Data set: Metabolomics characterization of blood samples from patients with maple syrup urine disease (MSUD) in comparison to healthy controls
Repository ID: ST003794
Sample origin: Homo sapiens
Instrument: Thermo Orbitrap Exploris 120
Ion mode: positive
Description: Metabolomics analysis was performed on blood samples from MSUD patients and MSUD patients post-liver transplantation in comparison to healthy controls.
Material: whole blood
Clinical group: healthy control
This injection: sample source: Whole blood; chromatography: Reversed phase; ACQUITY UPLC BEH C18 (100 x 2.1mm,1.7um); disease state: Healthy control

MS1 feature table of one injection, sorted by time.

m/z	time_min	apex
802.596	2.74	2.6e5
834.602	2.75	1.4e5
524.371	2.75	6.4e5
788.611	2.75	2.6e5
310.310	2.78	4.4e5
536.166	2.78	3.8e5
83.061	2.78	5.5e5
87.092	2.78	5.1e5
99.055	2.78	4.3e5
111.092	2.78	3.0e5
113.108	2.78	2.3e5
123.079	2.78	1.9e5
101.108	2.78	1.0e5
336.326	2.79	2.3e5
781.053	2.79	1.5e5
770.062	2.79	1.2e5
538.162	2.79	1.1e5
284.295	2.79	1.3e6
101.071	2.81	1.3e6
525.375	2.81	2.0e5
69.045	2.82	6.9e5
101.071	2.83	1.2e6
116.144	2.83	4.8e5
84.286	2.83	3.6e5
146.980	2.85	1.4e6
101.071	2.85	1.3e6
391.284	2.88	1.1e5
84.286	2.90	3.3e5
101.071	2.90	1.4e6
69.045	2.90	6.9e5
84.286	2.92	4.0e5
101.071	2.99	1.3e6
84.286	2.99	2.9e5
123.092	2.99	1.6e5
84.286	3.04	3.0e5
734.571	3.05	1.8e5
101.071	3.06	1.4e6
69.045	3.06	7.0e5
82.053	3.06	2.2e5
146.980	3.06	1.4e6
84.286	3.08	3.0e5
768.591	3.08	2.1e5
116.144	3.09	5.1e5
101.071	3.11	1.4e6
116.144	3.13	5.5e5
83.061	3.13	4.7e5
99.056	3.13	4.6e5
87.092	3.13	4.0e5
97.076	3.13	3.6e5
113.108	3.13	3.3e5
111.092	3.13	2.5e5
123.079	3.13	2.5e5
110.020	3.14	2.7e5
67.042	3.14	1.2e5
199.126	3.15	1.3e5
116.144	3.15	5.6e5
182.985	3.16	2.6e5
367.336	3.16	1.4e5
402.345	3.16	1.2e5
98.512	3.16	1.1e5
385.347	3.17	1.4e5
80.037	3.18	4.5e5
401.341	3.19	4.3e5
101.071	3.21	1.5e6
790.558	3.26	1.1e5
116.144	3.32	4.5e5
171.186	3.36	9.4e5
86.097	3.41	1.1e6
252.217	3.42	2.5e5
90.977	3.43	1.0e6
118.123	3.43	5.4e5
816.623	3.43	2.0e5
116.144	3.44	4.9e5
86.097	3.45	1.2e6
158.964	3.45	6.5e5
83.061	3.45	4.5e5
87.092	3.45	3.5e5
97.076	3.45	3.5e5
123.079	3.45	3.4e5
99.056	3.45	3.2e5
111.092	3.45	2.5e5
115.123	3.45	2.3e5
131.162	3.46	1.6e5
86.097	3.47	1.3e6
118.123	3.47	5.8e5
104.107	3.47	4.6e5
201.233	3.47	2.3e5
128.144	3.47	1.4e5
167.154	3.47	6.7e5
103.956	3.47	1.0e5
116.107	3.49	5.1e5
248.170	3.49	3.3e5
125.090	3.50	2.9e5
190.957	3.51	1.6e5
158.964	3.51	1.2e6
230.144	3.51	1.2e5
167.154	3.52	1.2e6
143.154	3.52	5.6e5
188.958	3.52	1.8e5
144.138	3.52	1.2e5
173.201	3.53	1.1e6
229.141	3.53	9.7e5
273.167	3.53	4.5e5
158.964	3.53	1.3e6
113.108	3.53	2.1e5
139.123	3.53	1.8e5
88.076	3.54	3.1e5
72.081	3.54	1.7e5
141.139	3.54	3.1e5
240.243	3.55	1.1e5
210.196	3.56	1.8e5
122.097	3.56	1.3e5
265.177	3.56	4.3e5
158.964	3.57	1.4e6
326.877	3.57	4.0e5
315.178	3.57	1.2e5
462.852	3.58	1.6e5
272.151	3.58	1.6e5
108.081	3.58	1.7e5
215.125	3.59	3.0e5
378.900	3.59	1.7e5
294.939	3.60	6.3e5
784.077	3.60	1.1e5
362.926	3.60	1.0e6
430.914	3.60	9.3e5
242.925	3.60	6.0e5
165.114	3.60	5.8e5
498.901	3.60	3.9e5
114.092	3.60	3.6e5
158.096	3.60	2.4e5
566.889	3.60	2.2e5
446.888	3.60	1.6e5
872.539	3.60	1.3e5
634.876	3.60	1.3e5
530.839	3.60	1.1e5
217.105	3.60	9.5e5
425.215	3.60	5.8e5
173.078	3.60	3.4e5
240.181	3.60	2.5e5
194.118	3.60	1.8e5
783.069	3.60	1.3e5
310.913	3.60	1.2e5
183.038	3.60	1.2e5
792.551	3.60	1.1e5
69.045	3.61	8.2e5
230.140	3.61	3.5e5
195.123	3.61	2.6e5
102.034	3.61	2.1e5
167.093	3.61	1.9e5
94.065	3.61	1.8e5
793.561	3.61	1.6e5
125.071	3.61	2.8e5
166.098	3.62	5.4e5
84.510	3.62	4.8e5
136.062	3.62	4.0e5
140.068	3.62	3.8e5
796.584	3.62	3.1e5
736.513	3.62	2.8e5
748.529	3.62	1.8e5
329.270	3.62	1.6e5
802.596	3.62	1.5e6
768.555	3.62	1.5e6
776.581	3.62	1.5e6
752.560	3.62	1.4e6
84.286	3.62	1.4e6
742.540	3.62	1.4e6
502.292	3.62	1.4e6
723.542	3.62	1.2e6
744.555	3.62	1.2e6
800.581	3.62	1.2e6
804.552	3.62	1.1e6
476.275	3.62	1.1e6
724.528	3.62	1.1e6
836.600	3.62	1.1e6
466.329	3.62	1.1e6
734.571	3.62	1.1e6
829.680	3.62	1.1e6
766.540	3.62	1.0e6
482.361	3.62	1.0e6
697.526	3.62	9.6e5
756.554	3.62	9.3e5
78.175	3.62	9.0e5
813.685	3.62	8.8e5
827.665	3.62	8.7e5
812.542	3.62	8.6e5
798.564	3.62	8.5e5
438.298	3.62	8.5e5
768.590	3.62	7.9e5
785.653	3.62	7.6e5
750.544	3.62	7.6e5
843.659	3.62	7.2e5
746.571	3.62	6.9e5
818.591	3.62	6.7e5
764.523	3.62	6.6e5
478.311	3.62	6.6e5
734.535	3.62	6.5e5
84.398	3.62	6.3e5
848.539	3.62	6.2e5
754.537	3.62	6.1e5
510.356	3.62	6.1e5
